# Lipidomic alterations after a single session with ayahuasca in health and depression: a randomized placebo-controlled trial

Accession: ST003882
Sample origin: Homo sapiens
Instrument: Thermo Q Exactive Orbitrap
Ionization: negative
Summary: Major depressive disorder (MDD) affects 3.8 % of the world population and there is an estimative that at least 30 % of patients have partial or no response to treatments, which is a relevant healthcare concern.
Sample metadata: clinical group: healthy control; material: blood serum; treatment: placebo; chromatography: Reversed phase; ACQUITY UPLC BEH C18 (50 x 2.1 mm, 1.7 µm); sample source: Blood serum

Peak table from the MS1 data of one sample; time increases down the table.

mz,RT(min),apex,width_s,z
537.347,0.68,7.4e4,6,-
474.854,0.69,1.7e5,15,-
534.820,0.69,8.6e4,18,-
225.796,0.69,8.1e4,12,-
209.969,0.70,4.0e5,12,-
172.950,0.70,9.4e4,56,-
396.876,0.70,7.9e4,10,-
556.856,0.70,7.3e4,7,-
148.970,0.71,1.2e5,9,-
147.963,0.71,9.3e4,9,-
496.890,0.71,7.5e4,7,-
300.912,0.71,6.8e4,8,-
347.878,0.74,2.7e5,5,-
142.910,0.74,1.1e5,13,-
339.290,0.74,7.2e4,35,-
140.986,0.75,3.3e5,4,-
234.859,0.75,2.8e5,3,-
383.153,0.75,2.4e5,4,-
336.893,0.75,2.3e5,3,-
115.004,0.75,2.3e5,4,-
147.030,0.75,2.2e5,3,-
425.053,0.75,1.9e5,7,-
519.240,0.75,1.7e5,4,-
238.891,0.75,1.7e5,3,-
165.005,0.75,1.5e5,5,-
141.003,0.75,1.4e5,3,-
181.000,0.75,1.4e5,4,-
153.019,0.75,1.3e5,4,-
194.928,0.75,1.2e5,4,-
244.966,0.75,1.1e5,3,-
243.087,0.75,1.1e5,7,-
357.008,0.75,1.1e5,3,-
432.988,0.75,9.4e4,4,-
245.067,0.75,9.1e4,7,-
410.818,0.75,8.0e4,4,-
503.030,0.75,7.2e4,3,-
341.160,0.75,6.9e4,8,-
165.019,0.76,3.8e5,4,-
260.873,0.76,3.6e5,4,-
188.035,0.76,3.4e5,4,-
216.909,0.76,3.3e5,4,-
130.957,0.76,3.2e5,4,-
203.002,0.76,3.0e5,4,-
256.919,0.76,2.9e5,4,-
169.834,0.76,2.8e5,4,-
259.028,0.76,2.5e5,4,-
269.901,0.76,2.5e5,4,-
368.882,0.76,2.4e5,5,-
192.958,0.76,2.4e5,4,-
245.103,0.76,2.3e5,4,-
220.941,0.76,2.3e5,4,-
167.837,0.76,2.3e5,4,-
136.863,0.76,2.3e5,4,-
318.832,0.76,2.2e5,3,-
236.856,0.76,2.2e5,4,-
430.991,0.76,2.2e5,5,-
258.904,0.76,1.9e5,4,-
307.082,0.76,1.7e5,4,-
274.897,0.76,1.7e5,4,-
107.050,0.76,1.6e5,3,-
133.992,0.76,1.5e5,3,-
334.863,0.76,1.5e5,5,-
350.850,0.76,1.5e5,7,-
202.997,0.76,1.4e5,4,-
425.856,0.76,1.4e5,4,-
178.898,0.76,1.3e5,3,-
189.040,0.76,1.3e5,3,-
413.200,0.76,1.3e5,3,-
294.815,0.76,1.3e5,3,-
245.049,0.76,1.2e5,3,-
227.092,0.76,1.2e5,6,-
437.145,0.76,1.2e5,3,-
290.884,0.76,1.2e5,7,-
182.032,0.76,1.1e5,4,-
183.005,0.76,1.1e5,6,-
273.098,0.76,1.0e5,8,-
136.936,0.76,1.0e5,15,-
329.160,0.76,9.9e4,29,-
427.050,0.76,9.8e4,5,-
562.997,0.76,9.6e4,3,-
289.129,0.76,9.4e4,3,-
213.113,0.76,8.9e4,17,-
372.886,0.76,8.3e4,8,-
375.166,0.76,8.1e4,37,-
197.082,0.76,7.5e4,12,-
323.021,0.76,6.8e4,4,-
255.124,0.76,6.8e4,25,-
141.011,0.77,4.0e5,9,-
424.856,0.77,2.9e5,5,-
520.844,0.77,2.5e5,4,-
223.985,0.77,2.5e5,6,-
522.840,0.77,1.8e5,4,-
230.916,0.77,1.5e5,5,-
222.938,0.77,1.4e5,4,-
301.129,0.77,1.2e5,9,-
198.975,0.77,1.2e5,5,-
202.941,0.77,1.0e5,3,-
390.843,0.77,7.4e4,4,-
282.948,0.79,3.7e5,7,-
131.035,0.79,3.2e5,5,-
117.019,0.79,2.4e5,6,-
397.205,0.79,2.4e5,4,-
140.913,0.79,1.7e5,18,-
314.889,0.79,8.4e4,7,-
362.982,0.79,8.0e4,4,-
575.270,0.79,6.8e4,4,-
315.145,0.80,2.5e5,6,-
140.972,0.80,2.1e5,10,-
445.208,0.80,1.4e5,5,-
364.951,0.80,1.1e5,7,-
181.051,0.80,9.5e4,6,-
125.900,0.81,1.4e5,16,-
368.897,0.81,9.7e4,4,-
239.096,0.81,9.1e4,13,-
137.036,0.81,6.5e4,10,-
185.082,0.82,3.4e5,7,-
209.004,0.82,2.0e5,27,-
131.071,0.82,1.5e5,11,-
255.103,0.82,1.0e5,4,-
128.035,0.82,9.4e4,11,-
227.053,0.82,7.4e4,13,-
291.008,0.83,1.8e5,25,-
149.061,0.83,1.5e5,7,-
159.103,0.83,1.3e5,7,-
440.949,0.83,1.2e5,19,-
203.092,0.83,1.0e5,4,-
186.114,0.83,8.6e4,35,-
251.148,0.83,7.6e4,27,-
249.150,0.83,7.1e4,76,-
478.934,0.85,1.7e5,35,-
125.043,0.85,1.1e5,52,-
415.887,0.85,1.0e5,38,-
172.965,0.85,9.1e4,7,-
327.000,0.85,8.3e4,43,-
214.833,0.85,8.1e4,13,-
172.106,0.85,7.5e4,30,-
469.029,0.86,1.5e5,16,-
311.140,0.86,1.4e5,6,-
654.808,0.86,1.1e5,7,-
117.056,0.86,9.9e4,13,-
373.010,0.86,9.8e4,34,-
145.087,0.86,8.5e4,55,-
199.053,0.86,7.5e4,18,-
163.076,0.86,7.5e4,11,-
275.971,0.86,7.0e4,6,-
154.995,0.86,6.5e4,7,-
309.171,0.87,2.2e5,4,-
144.028,0.87,1.8e5,9,-
818.583,0.87,8.9e4,36,-
433.955,0.87,8.3e4,12,-
287.044,0.87,8.3e4,18,-
203.023,0.87,6.8e4,25,-
242.176,0.88,3.5e5,5,-
375.179,0.88,3.0e5,4,-
141.063,0.88,1.9e5,7,-
447.134,0.88,1.2e5,4,-
449.150,0.88,1.1e5,5,-
150.989,0.88,7.2e4,21,-
239.129,0.90,3.8e5,6,-
269.131,0.90,3.0e5,4,-
358.945,0.90,2.9e5,25,-
236.105,0.90,2.0e5,4,-
221.155,0.90,1.8e5,4,-
195.139,0.90,1.1e5,7,-
165.092,0.90,1.0e5,5,-
378.153,0.90,9.6e4,4,-
374.949,0.90,9.3e4,46,-
174.002,0.91,2.2e5,5,-
171.027,0.91,2.0e5,9,-
297.008,0.91,1.4e5,37,-
146.983,0.91,1.0e5,7,-
257.176,0.91,6.6e4,10,-
151.026,0.92,1.4e5,4,-
463.012,0.92,1.0e5,14,-
345.015,0.93,9.5e4,17,-
543.284,0.93,8.4e4,12,-
283.191,0.93,8.0e4,12,-
382.915,0.93,6.5e4,13,-
113.024,0.94,3.6e5,5,-
119.035,0.94,3.2e5,4,-
101.024,0.94,2.2e5,4,-
418.967,0.94,2.0e5,27,-
243.062,0.94,1.7e5,4,-
306.026,0.94,1.7e5,31,-
187.134,0.94,1.1e5,21,-
334.993,0.94,9.5e4,38,-
352.929,0.94,7.5e4,59,-
898.578,0.94,7.2e4,16,-
321.080,0.94,6.9e4,3,-
223.082,0.96,3.6e5,4,-
239.077,0.96,2.9e5,4,-
143.035,0.96,2.5e5,5,-
199.038,0.96,2.1e5,4,-
279.039,0.96,1.6e5,4,-
556.857,0.96,1.5e5,34,-
306.058,0.96,1.3e5,4,-
131.035,0.96,1.2e5,7,-
149.045,0.96,9.2e4,4,-
257.052,0.96,8.3e4,31,-
337.965,0.96,7.2e4,25,-
